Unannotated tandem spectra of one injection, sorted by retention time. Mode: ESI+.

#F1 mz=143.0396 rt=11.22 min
79.0180 / 100%; 120.0238 / 51%; 88.0233 / 43%; 97.0078 / 32%; 56.9652 / 31%; 70.0127 / 26%; 78.9972 / 7%; 61.0075 / 6%; 114.1154 / 5%; 60.9580 / 5%; 102.0127 / 4%

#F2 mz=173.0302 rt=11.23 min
150.0143 / 100%; 122.0194 / 76%; 99.0034 / 26%; 132.0035 / 18%; 97.0077 / 7%; 104.0087 / 6%

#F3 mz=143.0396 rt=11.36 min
79.0180 / 100%; 120.0238 / 55%; 88.0233 / 41%; 56.9652 / 33%; 97.0078 / 28%; 70.0127 / 26%; 78.9972 / 7%; 114.1156 / 6%; 102.0133 / 5%; 61.0074 / 5%

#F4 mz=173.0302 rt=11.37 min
150.0143 / 100%; 122.0194 / 74%; 99.0034 / 25%; 132.0036 / 21%; 97.0078 / 7%; 104.0086 / 6%; 80.9926 / 5%

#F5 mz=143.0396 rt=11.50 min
79.0180 / 100%; 120.0238 / 54%; 88.0233 / 39%; 56.9652 / 32%; 97.0078 / 25%; 70.0128 / 23%; 78.9971 / 6%; 114.1155 / 4%

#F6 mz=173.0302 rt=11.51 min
150.0143 / 100%; 122.0194 / 75%; 99.0033 / 30%; 132.0034 / 25%; 80.9928 / 7%; 104.0086 / 5%

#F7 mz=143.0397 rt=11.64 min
79.0180 / 100%; 120.0238 / 50%; 88.0233 / 39%; 56.9652 / 29%; 97.0078 / 25%; 70.0127 / 21%; 78.9972 / 6%; 114.1153 / 5%; 102.0218 / 5%; 102.0131 / 4%

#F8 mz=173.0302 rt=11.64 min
150.0144 / 100%; 122.0194 / 81%; 99.0035 / 27%; 132.0038 / 17%; 97.0079 / 8%; 104.0086 / 6%

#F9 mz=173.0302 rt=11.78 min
150.0144 / 100%; 122.0194 / 80%; 99.0034 / 30%; 132.0036 / 19%; 97.0079 / 6%; 104.0088 / 5%; 80.9929 / 4%

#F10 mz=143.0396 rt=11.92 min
79.0180 / 100%; 120.0238 / 45%; 88.0233 / 36%; 56.9652 / 36%; 70.0127 / 30%; 97.0078 / 22%; 78.9973 / 5%; 114.1155 / 5%; 61.0073 / 4%

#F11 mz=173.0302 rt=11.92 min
150.0143 / 100%; 122.0194 / 78%; 99.0034 / 33%; 132.0037 / 20%; 97.0078 / 6%; 80.9927 / 6%; 104.0088 / 5%

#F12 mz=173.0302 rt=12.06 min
150.0143 / 100%; 122.0194 / 79%; 99.0034 / 33%; 132.0038 / 20%; 97.0078 / 7%; 80.9928 / 6%; 104.0087 / 5%

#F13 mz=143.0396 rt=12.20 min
79.0180 / 100%; 88.0233 / 42%; 120.0238 / 36%; 56.9652 / 31%; 70.0127 / 27%; 97.0078 / 20%; 78.9972 / 5%; 61.0075 / 5%

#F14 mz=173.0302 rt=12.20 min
150.0143 / 100%; 122.0194 / 70%; 99.0034 / 30%; 132.0037 / 18%; 97.0079 / 8%; 104.0087 / 5%

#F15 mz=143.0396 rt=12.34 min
79.0180 / 100%; 88.0233 / 47%; 56.9652 / 43%; 120.0240 / 31%; 70.0128 / 21%; 97.0078 / 12%; 78.9973 / 5%; 60.9580 / 4%

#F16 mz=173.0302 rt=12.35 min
150.0143 / 100%; 122.0194 / 74%; 99.0034 / 30%; 132.0037 / 20%; 97.0078 / 8%; 104.0088 / 5%; 173.0303 / 4%

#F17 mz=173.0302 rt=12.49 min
150.0143 / 100%; 122.0194 / 80%; 99.0034 / 30%; 132.0036 / 17%; 97.0077 / 8%; 104.0087 / 6%; 80.9927 / 5%

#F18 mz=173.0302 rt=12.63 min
150.0144 / 100%; 122.0194 / 78%; 99.0034 / 27%; 132.0036 / 20%; 97.0078 / 8%; 104.0085 / 6%; 80.9927 / 5%

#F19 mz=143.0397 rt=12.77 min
79.0180 / 100%; 88.0233 / 38%; 56.9652 / 33%; 120.0238 / 30%; 70.0127 / 25%; 97.0078 / 15%; 61.0074 / 5%

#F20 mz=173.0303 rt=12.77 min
150.0144 / 100%; 122.0195 / 67%; 99.0034 / 26%; 132.0037 / 23%; 104.0087 / 5%; 80.9928 / 5%

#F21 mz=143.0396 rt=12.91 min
79.0180 / 100%; 88.0233 / 41%; 56.9652 / 32%; 120.0238 / 27%; 70.0127 / 26%; 97.0077 / 13%; 61.0075 / 5%; 78.9973 / 4%

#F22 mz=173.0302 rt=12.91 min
150.0143 / 100%; 122.0194 / 75%; 99.0034 / 29%; 132.0037 / 20%; 97.0078 / 6%; 80.9926 / 5%; 104.0087 / 4%

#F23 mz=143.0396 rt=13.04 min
79.0180 / 100%; 88.0233 / 42%; 56.9652 / 33%; 70.0127 / 27%; 120.0238 / 23%; 97.0078 / 13%; 61.0073 / 5%

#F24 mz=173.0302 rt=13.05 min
150.0143 / 100%; 122.0194 / 79%; 99.0034 / 34%; 132.0037 / 21%; 97.0079 / 7%; 104.0088 / 5%; 80.9930 / 4%

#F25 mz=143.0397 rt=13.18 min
79.0180 / 100%; 88.0233 / 38%; 56.9652 / 30%; 120.0238 / 27%; 70.0127 / 26%; 97.0078 / 13%; 61.0074 / 5%

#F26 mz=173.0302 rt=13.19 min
150.0143 / 100%; 122.0194 / 79%; 99.0034 / 33%; 132.0036 / 22%; 97.0079 / 8%; 104.0086 / 6%

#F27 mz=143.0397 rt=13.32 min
79.0180 / 100%; 88.0233 / 35%; 56.9652 / 33%; 120.0238 / 26%; 70.0127 / 25%; 97.0078 / 14%

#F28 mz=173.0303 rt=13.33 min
150.0144 / 100%; 122.0194 / 75%; 99.0034 / 34%; 132.0037 / 20%; 97.0078 / 7%; 104.0084 / 6%; 126.9984 / 4%

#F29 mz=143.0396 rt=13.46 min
79.0180 / 100%; 88.0233 / 36%; 56.9652 / 31%; 70.0127 / 27%; 120.0237 / 21%; 97.0078 / 12%; 61.0075 / 5%

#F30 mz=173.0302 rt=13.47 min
150.0143 / 100%; 122.0194 / 77%; 99.0034 / 32%; 132.0037 / 20%; 97.0079 / 8%; 104.0086 / 4%; 80.9927 / 4%

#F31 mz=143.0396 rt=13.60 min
79.0180 / 100%; 88.0233 / 38%; 56.9652 / 32%; 70.0127 / 28%; 120.0238 / 21%; 97.0078 / 10%; 61.0074 / 5%

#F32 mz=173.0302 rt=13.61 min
150.0144 / 100%; 122.0194 / 77%; 99.0034 / 31%; 132.0037 / 18%; 97.0078 / 7%; 104.0087 / 5%; 80.9929 / 5%

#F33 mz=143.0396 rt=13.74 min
79.0180 / 100%; 88.0233 / 37%; 56.9652 / 30%; 70.0127 / 29%; 120.0238 / 17%; 97.0078 / 9%; 61.0074 / 5%

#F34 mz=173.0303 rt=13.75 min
150.0144 / 100%; 122.0195 / 80%; 99.0035 / 30%; 132.0037 / 19%; 97.0077 / 7%; 104.0087 / 6%; 80.9928 / 5%

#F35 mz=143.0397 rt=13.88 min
79.0180 / 100%; 88.0233 / 41%; 70.0127 / 32%; 56.9652 / 31%; 120.0237 / 22%; 97.0078 / 11%; 61.0073 / 5%

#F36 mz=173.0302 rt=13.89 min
150.0144 / 100%; 122.0194 / 73%; 99.0034 / 28%; 132.0038 / 19%; 104.0086 / 6%; 97.0079 / 6%; 80.9928 / 4%

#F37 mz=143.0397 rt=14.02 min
79.0180 / 100%; 88.0233 / 38%; 56.9652 / 32%; 70.0127 / 31%; 120.0238 / 18%; 97.0078 / 10%; 61.0074 / 5%

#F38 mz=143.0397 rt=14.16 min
79.0180 / 100%; 88.0233 / 35%; 56.9652 / 31%; 70.0127 / 28%; 120.0238 / 17%; 97.0078 / 9%; 61.0075 / 6%

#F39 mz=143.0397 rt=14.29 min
79.0180 / 100%; 88.0233 / 33%; 56.9652 / 28%; 70.0127 / 28%; 120.0238 / 16%; 97.0078 / 8%; 61.0074 / 5%

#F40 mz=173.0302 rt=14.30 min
150.0144 / 100%; 122.0194 / 77%; 99.0034 / 31%; 132.0037 / 22%; 97.0077 / 8%; 80.9928 / 5%; 104.0086 / 4%

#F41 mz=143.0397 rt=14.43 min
79.0180 / 100%; 88.0233 / 34%; 56.9652 / 33%; 70.0127 / 29%; 120.0238 / 16%; 97.0078 / 9%; 61.0075 / 5%

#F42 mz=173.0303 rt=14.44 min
150.0144 / 100%; 122.0194 / 82%; 99.0034 / 34%; 132.0037 / 22%; 97.0079 / 9%; 173.0303 / 5%; 104.0087 / 5%; 80.9928 / 5%

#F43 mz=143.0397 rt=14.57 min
79.0180 / 100%; 88.0233 / 32%; 56.9652 / 30%; 70.0127 / 29%; 120.0238 / 15%; 97.0078 / 8%; 61.0074 / 6%

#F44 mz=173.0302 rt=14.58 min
150.0144 / 100%; 122.0194 / 78%; 99.0034 / 30%; 132.0037 / 21%; 97.0079 / 7%; 80.9928 / 5%; 173.0300 / 4%; 104.0087 / 4%

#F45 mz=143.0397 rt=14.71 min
79.0180 / 100%; 88.0233 / 35%; 56.9652 / 31%; 70.0127 / 27%; 120.0238 / 15%; 97.0078 / 7%; 61.0074 / 5%

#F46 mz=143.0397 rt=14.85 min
79.0180 / 100%; 88.0233 / 38%; 56.9652 / 33%; 70.0127 / 31%; 120.0237 / 14%

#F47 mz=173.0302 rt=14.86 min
150.0144 / 100%; 122.0194 / 75%; 99.0034 / 29%; 132.0037 / 23%; 97.0077 / 8%; 80.9927 / 6%; 104.0086 / 5%

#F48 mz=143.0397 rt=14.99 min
79.0180 / 100%; 88.0233 / 33%; 56.9652 / 30%; 70.0127 / 28%; 120.0238 / 13%; 97.0078 / 6%; 61.0076 / 5%

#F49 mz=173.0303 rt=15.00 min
150.0144 / 100%; 122.0194 / 80%; 99.0035 / 29%; 132.0037 / 21%; 97.0080 / 10%; 104.0086 / 5%; 80.9926 / 5%

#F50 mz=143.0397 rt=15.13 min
79.0180 / 100%; 88.0233 / 31%; 56.9652 / 30%; 70.0127 / 29%; 120.0239 / 10%; 97.0079 / 5%; 61.0075 / 4%

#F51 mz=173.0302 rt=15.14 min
150.0143 / 100%; 122.0194 / 83%; 99.0034 / 36%; 132.0037 / 21%; 97.0079 / 9%; 104.0088 / 6%; 173.0302 / 6%; 80.9927 / 5%

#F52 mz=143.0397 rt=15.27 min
79.0180 / 100%; 88.0233 / 34%; 56.9652 / 31%; 70.0127 / 28%; 120.0238 / 10%; 97.0077 / 5%; 61.0074 / 4%

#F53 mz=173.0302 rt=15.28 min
150.0144 / 100%; 122.0195 / 82%; 99.0035 / 33%; 132.0038 / 17%; 97.0078 / 9%; 80.9928 / 5%; 104.0088 / 5%; 173.0305 / 4%

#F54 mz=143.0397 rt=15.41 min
79.0180 / 100%; 88.0233 / 32%; 56.9652 / 31%; 70.0128 / 29%; 120.0239 / 6%; 61.0075 / 5%

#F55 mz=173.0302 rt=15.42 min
150.0144 / 100%; 122.0195 / 73%; 99.0035 / 27%; 132.0039 / 21%; 97.0078 / 8%; 104.0086 / 6%; 173.0305 / 5%; 80.9930 / 4%

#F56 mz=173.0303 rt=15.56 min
150.0144 / 100%; 122.0194 / 80%; 99.0035 / 31%; 132.0037 / 21%; 97.0078 / 9%; 104.0086 / 8%; 173.0303 / 6%; 80.9929 / 4%

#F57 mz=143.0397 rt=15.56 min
79.0180 / 100%; 88.0233 / 44%; 56.9652 / 35%; 70.0128 / 26%; 120.0236 / 6%; 61.0076 / 5%

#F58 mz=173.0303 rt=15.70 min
150.0144 / 100%; 122.0195 / 80%; 99.0034 / 32%; 132.0038 / 23%; 97.0080 / 8%; 173.0303 / 7%; 80.9928 / 6%; 104.0086 / 6%; 126.9981 / 4%

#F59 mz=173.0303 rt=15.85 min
150.0143 / 100%; 122.0195 / 76%; 132.0036 / 32%; 99.0035 / 31%; 80.9930 / 6%

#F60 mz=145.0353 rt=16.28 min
122.0195 / 100%; 97.0078 / 19%; 121.9664 / 16%; 145.0356 / 8%; 81.0145 / 8%; 62.9293 / 6%; 99.0034 / 6%; 78.9972 / 6%; 104.0088 / 4%

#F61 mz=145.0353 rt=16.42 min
122.0194 / 100%; 121.9663 / 19%; 97.0078 / 18%; 145.0354 / 9%; 62.9294 / 8%; 81.0144 / 8%; 99.0033 / 6%; 78.9971 / 5%; 104.0086 / 5%

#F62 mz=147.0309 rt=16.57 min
124.0151 / 100%; 142.0258 / 16%; 147.0313 / 11%; 97.0078 / 8%; 123.9646 / 5%; 99.0036 / 5%; 78.9973 / 4%

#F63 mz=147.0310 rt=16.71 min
124.0152 / 100%; 142.0257 / 19%; 147.0313 / 11%; 97.0079 / 10%; 123.9647 / 8%

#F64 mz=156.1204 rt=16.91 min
105.0733 / 100%; 77.0420 / 38%; 133.1045 / 31%; 75.0263 / 6%; 93.0367 / 5%; 59.0316 / 4%; 87.0626 / 4%

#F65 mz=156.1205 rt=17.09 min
105.0732 / 100%; 77.0418 / 31%; 133.1046 / 29%; 59.0316 / 12%; 93.0371 / 6%

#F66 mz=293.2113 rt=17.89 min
293.2134 / 100%; 275.2004 / 39%; 91.0543 / 16%; 79.0543 / 15%; 105.0698 / 13%; 81.0700 / 12%; 67.0545 / 7%; 107.0855 / 7%; 151.1121 / 7%; 95.0495 / 6%; 95.0855 / 6%; 159.0800 / 5%; 145.1013 / 5%; 121.0650 / 4%; 119.0856 / 4%; 220.1252 / 4%; 147.1177 / 4%; 93.0701 / 4%

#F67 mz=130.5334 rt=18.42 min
87.0042 / 100%; 113.9639 / 31%; 77.9989 / 19%; 96.0095 / 6%

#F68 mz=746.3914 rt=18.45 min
121.0649 / 100%; 357.1803 / 62%; 746.3942 / 21%; 160.0758 / 5%

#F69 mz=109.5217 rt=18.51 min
87.0042 / 100%; 77.9989 / 17%; 74.9978 / 14%; 96.0093 / 10%; 72.9374 / 4%

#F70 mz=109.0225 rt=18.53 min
86.0065 / 100%; 77.0012 / 22%; 95.0118 / 10%; 67.0545 / 6%; 88.9523 / 6%

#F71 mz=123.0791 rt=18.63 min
82.0527 / 100%; 123.0804 / 67%; 81.0701 / 9%

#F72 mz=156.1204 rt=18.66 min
105.0733 / 100%; 133.1045 / 26%; 77.0419 / 24%; 59.0315 / 6%; 115.0949 / 4%

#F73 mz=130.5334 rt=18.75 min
87.0042 / 100%; 113.9639 / 32%; 77.9989 / 21%; 96.0095 / 7%; 68.9936 / 4%

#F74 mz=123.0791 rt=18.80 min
82.0527 / 100%; 123.0807 / 90%; 81.0701 / 29%

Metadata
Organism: Camellia sinensis
Mass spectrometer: Thermo Q-Exactive Focus
Sample: material: dark tea leaves; treatment: Fuzhuan brick tea; time: 2 years storage; factory: Hunan Baishaxi Tea Factory Co. Ltd
Study: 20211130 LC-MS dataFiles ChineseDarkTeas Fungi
